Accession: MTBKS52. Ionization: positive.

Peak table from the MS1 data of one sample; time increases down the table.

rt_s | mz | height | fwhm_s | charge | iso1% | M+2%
697 | 223.988 | 9.1e0 | 3 | - | - | -
697 | 580.284 | 2.6e1 | 4 | - | - | -
697 | 165.988 | 1.3e1 | 5 | - | - | -
698 | 184.989 | 2.4e1 | 4 | - | - | -
698 | 452.249 | 2.3e1 | 4 | - | - | -
698 | 508.279 | 1.3e1 | 4 | - | - | -
698 | 634.221 | 8.1e0 | 6 | - | - | -
698 | 336.271 | 4.2e1 | 11 | - | - | -
699 | 280.237 | 2.2e1 | 5 | - | - | -
699 | 521.730 | 9.1e0 | 5 | - | - | -
700 | 115.966 | 1.9e1 | 3 | - | - | -
700 | 412.217 | 1.3e1 | 5 | - | - | -
700 | 530.253 | 7.8e0 | 5 | - | - | -
700 | 101.012 | 7.1e0 | 4 | - | - | -
701 | 143.961 | 2.5e1 | 4 | - | - | -
701 | 128.955 | 2.4e1 | 8 | - | - | -
701 | 538.307 | 2.2e1 | 5 | - | - | -
701 | 507.278 | 3.9e1 | 7 | - | - | -
701 | 184.992 | 2.4e1 | 5 | - | - | -
702 | 489.269 | 5.3e1 | 10 | - | - | -
702 | 287.638 | 1.3e1 | 7 | - | - | -
702 | 533.361 | 9.1e0 | 3 | - | - | -
702 | 470.141 | 7.1e0 | 6 | - | - | -
702 | 137.973 | 6.6e0 | 3 | - | - | -
702 | 241.887 | 2.2e1 | 5 | - | - | -
703 | 101.072 | 1.6e1 | 5 | - | - | -
703 | 159.970 | 9.1e0 | 3 | - | - | -
704 | 580.297 | 2.1e1 | 4 | - | - | -
704 | 287.126 | 7.1e0 | 6 | - | - | -
704 | 597.319 | 3.3e1 | 6 | - | - | -
705 | 143.964 | 2.0e1 | 4 | - | - | -
705 | 243.214 | 1.4e1 | 6 | - | - | -
705 | 407.207 | 7.1e0 | 5 | - | - | -
705 | 184.987 | 3.0e1 | 3 | - | - | -
705 | 284.908 | 8.1e0 | 4 | - | - | -
705 | 515.344 | 8.1e0 | 3 | - | - | -
706 | 532.343 | 2.9e1 | 7 | - | - | -
706 | 112.962 | 1.0e1 | 5 | - | - | -
706 | 153.975 | 8.1e0 | 4 | - | - | -
706 | 619.250 | 8.1e0 | 3 | - | - | -
706 | 101.011 | 7.1e0 | 5 | - | - | -
707 | 569.231 | 1.2e1 | 3 | - | - | -
707 | 261.227 | 5.0e1 | 12 | - | - | -
707 | 141.962 | 4.6e1 | 9 | - | - | -
707 | 597.305 | 2.7e1 | 8 | - | - | -
707 | 154.984 | 1.8e1 | 8 | - | - | -
708 | 128.956 | 2.8e1 | 20 | - | - | -
708 | 113.017 | 2.2e1 | 17 | - | - | -
708 | 112.516 | 1.8e1 | 6 | - | - | -
708 | 101.077 | 1.1e1 | 3 | - | - | -
708 | 113.967 | 4.5e1 | 26 | - | - | -
708 | 111.520 | 2.7e1 | 11 | - | - | -
708 | 523.288 | 2.3e1 | 6 | - | - | -
708 | 616.455 | 1.6e1 | 3 | - | - | -
709 | 433.244 | 4.6e1 | 10 | - | - | -
709 | 336.267 | 2.9e1 | 3 | - | - | -
709 | 471.253 | 1.7e1 | 9 | - | - | -
709 | 110.525 | 7.1e0 | 5 | - | - | -
709 | 337.274 | 4.8e1 | 6 | - | - | -
709 | 241.888 | 2.3e1 | 13 | - | - | -
709 | 306.285 | 8.1e0 | 2 | - | - | -
710 | 269.190 | 1.1e1 | 4 | - | - | -
712 | 572.444 | 3.7e1 | 11 | - | - | -
712 | 101.508 | 8.1e0 | 3 | - | - | -
712 | 542.439 | 1.6e1 | 3 | - | - | -
712 | 111.985 | 9.0e0 | 8 | - | - | -
713 | 143.962 | 3.2e1 | 22 | - | - | -
713 | 394.341 | 1.3e1 | 4 | - | - | -
713 | 243.883 | 1.0e1 | 4 | - | - | -
713 | 137.965 | 6.2e0 | 3 | - | - | -
713 | 115.966 | 2.4e1 | 15 | - | - | -
714 | 467.365 | 3.1e1 | 8 | - | - | -
714 | 511.382 | 1.9e1 | 6 | - | - | -
714 | 145.961 | 1.0e1 | 4 | - | - | -
714 | 522.296 | 5.1e1 | 4 | - | - | -
714 | 489.336 | 5.0e1 | 3 | - | - | -
714 | 184.989 | 3.5e1 | 7 | - | - | -
714 | 111.521 | 3.4e1 | 8 | - | - | -
714 | 485.398 | 3.2e1 | 8 | - | - | -
714 | 455.379 | 2.2e1 | 4 | - | - | -
714 | 142.992 | 1.2e1 | 3 | - | - | -
715 | 402.296 | 3.6e1 | 3 | - | - | -
715 | 577.396 | 1.4e1 | 5 | - | - | -
715 | 153.988 | 1.2e1 | 4 | - | - | -
715 | 144.987 | 8.5e0 | 3 | - | - | -
716 | 186.964 | 3.5e1 | 4 | - | - | -
716 | 411.361 | 2.3e1 | 4 | - | - | -
716 | 542.432 | 2.3e1 | 13 | - | - | -
716 | 125.973 | 1.1e1 | 6 | - | - | -
716 | 113.967 | 4.3e1 | 13 | - | - | -
716 | 468.394 | 4.2e1 | 5 | - | - | -
716 | 459.342 | 2.4e1 | 4 | - | - | -
716 | 394.337 | 1.3e1 | 3 | - | - | -
717 | 291.258 | 4.6e1 | 6 | - | - | -
717 | 441.370 | 2.5e1 | 4 | - | - | -
717 | 141.006 | 1.7e1 | 5 | - | - | -
717 | 528.413 | 5.2e1 | 6 | - | - | -
717 | 145.956 | 1.6e1 | 7 | - | - | -
717 | 434.237 | 1.1e1 | 7 | - | - | -
718 | 367.329 | 2.2e1 | 9 | - | - | -
718 | 112.519 | 1.9e1 | 6 | - | - | -
718 | 142.987 | 1.3e1 | 4 | - | - | -
718 | 503.355 | 1.3e1 | 8 | - | - | -
719 | 139.989 | 3.4e1 | 5 | - | - | -
719 | 597.311 | 2.4e1 | 3 | - | - | -
719 | 467.355 | 2.2e1 | 3 | - | - | -
719 | 322.292 | 2.1e1 | 8 | - | - | -
719 | 436.290 | 1.6e1 | 4 | - | - | -
719 | 100.013 | 1.4e1 | 9 | - | - | -
719 | 167.993 | 8.1e0 | 4 | - | - | -
720 | 433.239 | 5.2e1 | 15 | - | - | -
720 | 115.970 | 2.8e1 | 5 | - | - | -
720 | 101.078 | 7.1e0 | 4 | - | - | -
721 | 579.297 | 4.3e1 | 8 | - | - | -
721 | 503.361 | 1.4e1 | 6 | - | - | -
721 | 423.336 | 4.4e1 | 10 | - | - | -
721 | 393.329 | 2.5e1 | 13 | - | - | -
721 | 489.153 | 1.1e1 | 2 | - | - | -
721 | 556.450 | 7.1e0 | 3 | - | - | -
722 | 433.249 | 4.7e1 | 6 | - | - | -
722 | 100.512 | 3.8e1 | 5 | - | - | -
722 | 185.999 | 9.1e0 | 3 | - | - | -
723 | 184.987 | 3.1e1 | 9 | - | - | -
723 | 101.009 | 7.1e0 | 3 | - | - | -
723 | 556.450 | 7.1e0 | 3 | - | - | -
723 | 394.354 | 3.0e1 | 5 | - | - | -
723 | 402.300 | 2.9e1 | 8 | - | - | -
724 | 349.293 | 3.8e1 | 7 | - | - | -
724 | 113.019 | 2.3e1 | 15 | - | - | -
724 | 586.446 | 1.0e1 | 4 | - | - | -
724 | 182.972 | 3.1e1 | 8 | - | - | -
724 | 499.382 | 2.1e1 | 5 | - | - | -
724 | 512.406 | 1.4e1 | 5 | - | - | -
724 | 158.004 | 1.0e1 | 7 | - | - | -
725 | 480.308 | 2.0e1 | 3 | - | - | -
725 | 142.953 | 6.4e0 | 7 | - | - | -
725 | 139.992 | 4.3e1 | 35 | - | - | -
726 | 101.071 | 9.1e0 | 6 | - | - | -
726 | 511.377 | 1.0e1 | 5 | - | - | -
726 | 126.971 | 7.1e0 | 9 | - | - | -
727 | 113.969 | 3.5e1 | 3 | - | - | -
727 | 532.380 | 1.5e1 | 7 | - | - | -
727 | 472.340 | 7.1e0 | 4 | - | - | -
727 | 528.417 | 3.8e1 | 7 | - | - | -
727 | 130.970 | 2.0e1 | 16 | - | - | -
727 | 488.369 | 1.5e1 | 3 | - | - | -
727 | 425.347 | 1.5e1 | 5 | - | - | -
727 | 444.348 | 8.1e0 | 4 | - | - | -
728 | 433.245 | 3.2e1 | 5 | - | - | -
728 | 313.243 | 3.4e1 | 9 | - | - | -
728 | 579.305 | 3.3e1 | 4 | - | - | -
728 | 165.987 | 1.6e1 | 7 | - | - | -
729 | 454.387 | 4.5e1 | 5 | - | - | -
729 | 186.968 | 3.6e1 | 6 | - | - | -
729 | 112.967 | 1.0e1 | 6 | - | - | -
729 | 156.990 | 8.9e0 | 5 | - | - | -
729 | 349.302 | 4.1e1 | 8 | - | - | -
729 | 512.420 | 1.6e1 | 9 | - | - | -
729 | 111.981 | 1.1e1 | 10 | - | - | -
730 | 352.315 | 1.9e1 | 5 | - | - | -
730 | 524.377 | 1.4e1 | 4 | - | - | -
730 | 117.966 | 8.1e0 | 5 | - | - | -
730 | 283.223 | 8.1e0 | 5 | - | - | -
731 | 441.371 | 2.1e1 | 4 | - | - | -
731 | 423.347 | 3.7e1 | 3 | - | - | -
731 | 576.425 | 1.1e1 | 3 | - | - | -
732 | 438.364 | 1.2e1 | 4 | - | - | -
732 | 371.283 | 3.8e1 | 5 | - | - | -
732 | 468.395 | 2.8e1 | 5 | - | - | -
732 | 459.340 | 2.2e1 | 5 | - | - | -
732 | 305.275 | 1.5e1 | 3 | - | - | -
732 | 101.510 | 1.1e1 | 13 | - | - | -
732 | 372.281 | 6.4e0 | 4 | - | - | -
733 | 394.356 | 2.4e1 | 3 | - | - | -
733 | 128.956 | 2.1e1 | 6 | - | - | -
733 | 580.288 | 1.3e1 | 4 | - | - | -
734 | 410.347 | 5.0e1 | 2 | - | - | -
734 | 114.020 | 7.1e0 | 7 | - | - | -
735 | 113.968 | 3.9e1 | 4 | - | - | -
735 | 455.303 | 3.6e1 | 5 | - | - | -
735 | 349.302 | 3.3e1 | 6 | - | - | -
735 | 305.269 | 1.0e1 | 4 | - | - | -
735 | 518.337 | 7.1e0 | 8 | - | - | -
735 | 125.976 | 8.1e0 | 5 | - | - | -
736 | 327.253 | 1.9e1 | 8 | - | - | -
736 | 156.993 | 9.1e0 | 3 | - | - | -
737 | 140.999 | 2.2e1 | 10 | - | - | -
737 | 394.361 | 1.5e1 | 7 | - | - | -
737 | 113.965 | 3.9e1 | 12 | - | - | -
737 | 140.955 | 1.3e1 | 2 | - | - | -
738 | 498.365 | 3.2e1 | 5 | - | - | -
738 | 459.335 | 1.9e1 | 4 | - | - | -
738 | 297.153 | 7.1e0 | 3 | - | - | -
739 | 115.968 | 3.1e1 | 3 | - | - | -
739 | 130.014 | 9.1e0 | 4 | - | - | -
739 | 102.129 | 7.1e0 | 5 | - | - | -
740 | 110.020 | 3.9e1 | 54 | - | - | -
740 | 327.253 | 1.9e1 | 8 | - | - | -
740 | 100.015 | 1.5e1 | 8 | - | - | -
740 | 158.006 | 1.3e1 | 5 | - | - | -
